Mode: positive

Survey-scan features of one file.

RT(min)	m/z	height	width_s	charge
0.07	149.956	1.2e1	4	-
0.12	241.888	1.8e1	4	-
0.13	186.956	3.2e1	4	-
0.13	182.966	1.5e1	4	-
0.13	115.969	1.2e1	4	-
0.19	128.952	5.9e1	21	-
0.19	135.942	1.6e1	5	-
0.20	142.963	2.0e1	11	-
0.21	115.962	1.1e1	10	-
0.21	140.995	1.1e1	5	-
0.22	139.963	1.5e1	8	-
0.22	107.953	1.3e1	6	-
0.25	186.957	4.0e1	5	-
0.29	143.957	3.0e1	5	-
0.33	143.960	4.2e1	7	-
0.35	186.959	3.4e1	4	-
0.36	114.972	1.1e1	3	-
0.37	107.948	1.7e1	4	-
0.37	149.953	1.6e1	9	-
0.39	130.968	5.6e1	18	-
0.40	159.961	1.7e1	6	-
0.41	107.952	1.6e1	13	-
0.44	114.966	1.2e1	3	-
0.46	143.961	3.2e1	6	-
0.47	186.958	4.0e1	11	-
0.49	182.966	2.0e1	6	-
0.50	135.946	2.5e1	21	-
0.55	142.966	1.2e1	4	-
0.56	143.959	3.4e1	10	-
0.57	128.952	5.4e1	5	-
0.58	117.933	3.1e1	4	-
0.61	117.936	3.5e1	10	-
0.62	156.964	1.2e1	8	-
0.70	441.876	6.1e1	4	-
0.70	524.898	4.9e1	3	-
0.70	702.785	4.7e1	3	-
0.70	330.854	4.6e1	3	-
0.70	475.783	4.5e1	3	-
0.70	613.854	3.7e1	3	-
0.70	481.855	3.7e1	4	-
0.70	123.042	3.5e1	4	-
0.70	115.988	3.4e1	3	-
0.70	612.880	2.5e1	4	-
0.70	110.265	2.4e1	3	-
0.70	704.791	2.2e1	4	-
0.70	588.798	1.9e1	3	-
0.70	586.815	1.8e1	4	-
0.70	369.880	1.7e1	3	-
0.70	599.802	1.6e1	4	-
0.71	643.862	6.6e1	3	-
0.71	410.924	5.9e1	3	-
0.71	285.895	5.8e1	3	-
0.71	100.025	5.3e1	4	-
0.71	269.949	5.2e1	3	-
0.71	555.857	5.0e1	3	-
0.71	525.904	4.3e1	3	-
0.71	116.987	3.8e1	4	-
0.71	443.871	3.5e1	3	-
0.71	105.004	3.4e1	4	-
0.71	526.902	3.1e1	3	-
0.71	152.039	3.1e1	4	-
0.71	733.754	2.3e1	3	-
0.71	447.811	2.1e1	4	-
0.71	668.773	1.6e1	3	-
0.72	256.943	5.9e1	3	-
0.73	117.948	6.2e1	4	-
0.73	149.954	2.7e1	6	-
0.77	1165.465	5.1e1	3	-
0.77	594.743	4.3e1	3	-
0.77	1366.372	4.3e1	3	-
0.78	1081.494	6.4e1	3	-
0.78	1198.440	6.1e1	3	-
0.78	276.872	5.4e1	3	-
0.78	510.788	5.3e1	3	-
0.79	1034.500	6.6e1	3	1
0.79	1290.379	6.2e1	2	-
0.79	956.531	6.2e1	3	-
0.79	1039.496	6.0e1	3	-
0.79	1284.403	5.9e1	2	-
0.79	448.753	5.5e1	4	-
0.79	1140.443	5.1e1	2	-
0.79	1167.446	4.8e1	2	-
0.79	1004.512	4.2e1	3	-
0.79	1552.255	4.2e1	3	-
0.79	360.834	3.7e1	4	-
0.79	1598.242	2.8e1	2	-
0.83	350.775	3.5e1	2	-
0.83	166.911	2.8e1	2	-
0.85	131.053	4.6e1	3	-
0.85	120.066	6.1e1	3	-
0.86	149.064	6.6e1	3	-
0.87	118.086	4.2e1	3	-
0.87	252.977	3.5e1	3	-
0.87	130.965	1.7e1	4	-
0.87	340.800	1.2e1	3	-
0.88	305.975	1.9e1	2	-
0.92	264.022	5.9e1	6	-
0.93	666.185	4.5e1	3	-
0.94	279.047	5.9e1	4	-
0.94	109.028	5.6e1	3	-
0.94	1038.342	2.3e1	3	-
0.95	1080.272	4.8e1	3	-
0.95	115.040	4.3e1	4	-
0.95	364.065	4.1e1	2	-
0.95	448.161	2.7e1	5	-
0.95	189.037	2.7e1	5	-
0.96	136.065	6.1e1	2	-
0.96	491.179	4.9e1	3	-
0.96	696.224	4.6e1	2	-
0.96	134.045	5.0e1	8	-
0.96	146.094	4.1e1	2	-
0.96	370.076	3.1e1	3	-
0.96	477.161	2.0e1	3	-
0.97	776.113	6.5e1	4	1
0.97	774.146	1.8e1	4	-
0.98	838.136	2.1e1	5	-
0.99	499.112	2.4e1	5	-
1.00	205.950	2.1e1	3	-
1.00	128.034	1.2e1	8	-
1.01	460.205	6.7e1	4	-
1.01	494.003	1.8e1	4	-
1.01	461.200	1.7e1	3	-
1.01	102.054	1.7e1	11	-
1.01	433.017	3.6e1	6	-
1.01	495.007	3.5e1	7	-
1.01	533.051	2.4e1	6	-
1.02	531.065	3.9e1	5	-
1.03	141.957	2.2e1	4	-
1.04	247.045	3.3e1	6	-
1.05	189.040	2.3e1	8	-
1.07	277.962	6.6e1	5	-
1.07	333.964	1.7e1	4	-
1.07	174.892	1.4e1	4	-
1.08	393.980	2.6e1	8	-
1.08	129.021	1.6e1	6	-
1.08	530.058	1.3e1	4	-
1.08	545.093	1.3e1	3	-
1.09	277.031	6.5e1	5	-
1.09	205.951	3.3e1	5	-
1.09	158.968	2.0e1	5	-
1.09	143.032	1.4e1	6	-
1.10	172.973	1.5e1	5	-
1.10	359.927	1.4e1	3	-
1.11	205.954	3.5e1	5	-
1.11	265.022	2.2e1	5	-
1.11	531.073	1.9e1	4	-
1.12	321.966	2.9e1	7	-
1.13	361.981	2.6e1	5	-
1.13	139.039	2.0e1	4	-
1.13	244.986	1.6e1	6	-
1.15	147.077	4.0e1	6	-
1.15	157.008	2.4e1	5	-
1.16	148.059	3.9e1	3	-
1.16	362.998	3.5e1	4	-
1.19	158.963	3.7e1	9	-
1.19	189.037	1.8e1	7	-
1.19	185.003	1.5e1	3	-
1.21	397.033	1.4e1	5	-
1.22	148.062	4.5e1	10	-
1.22	495.013	1.4e1	3	-
1.22	245.113	1.3e1	4	-
1.23	230.994	1.1e1	6	-
1.23	383.076	2.9e1	5	-
1.24	275.999	3.6e1	6	-
1.24	113.970	3.2e1	4	-
1.25	152.057	3.5e1	5	-
1.26	322.082	1.6e1	2	-
1.29	460.202	4.2e1	4	-
1.29	115.039	2.5e1	4	-
1.29	217.950	1.7e1	3	-
1.29	101.022	1.6e1	5	-
1.29	145.046	1.3e1	9	-
1.30	112.050	3.1e1	3	-
1.30	127.038	1.8e1	9	-
1.30	365.090	1.6e1	6	-
1.31	146.090	6.3e1	3	-
1.31	364.067	5.2e1	5	-
1.31	136.061	4.1e1	3	-
1.31	365.106	2.0e1	4	-
1.31	297.079	1.2e1	5	-
1.32	147.072	1.6e1	4	-
1.33	124.039	3.3e1	3	-
1.34	169.011	6.3e1	3	-
1.34	141.959	5.5e1	16	-
1.34	451.044	2.6e1	4	-
1.34	227.014	2.1e1	4	-
1.34	185.009	5.1e1	4	-
1.35	128.952	3.6e1	10	-
1.35	143.958	2.1e1	6	-
1.35	463.978	1.5e1	5	-
1.38	117.936	1.3e1	4	-
1.39	114.973	1.5e1	10	-
1.40	273.934	1.2e1	5	-
1.41	303.977	1.4e1	4	-
1.42	158.961	5.1e1	9	-
1.44	130.966	3.5e1	10	-
1.44	134.042	1.1e1	7	-
1.45	143.036	3.4e1	5	-
1.46	185.009	2.7e1	6	-
1.47	244.991	2.5e1	3	-
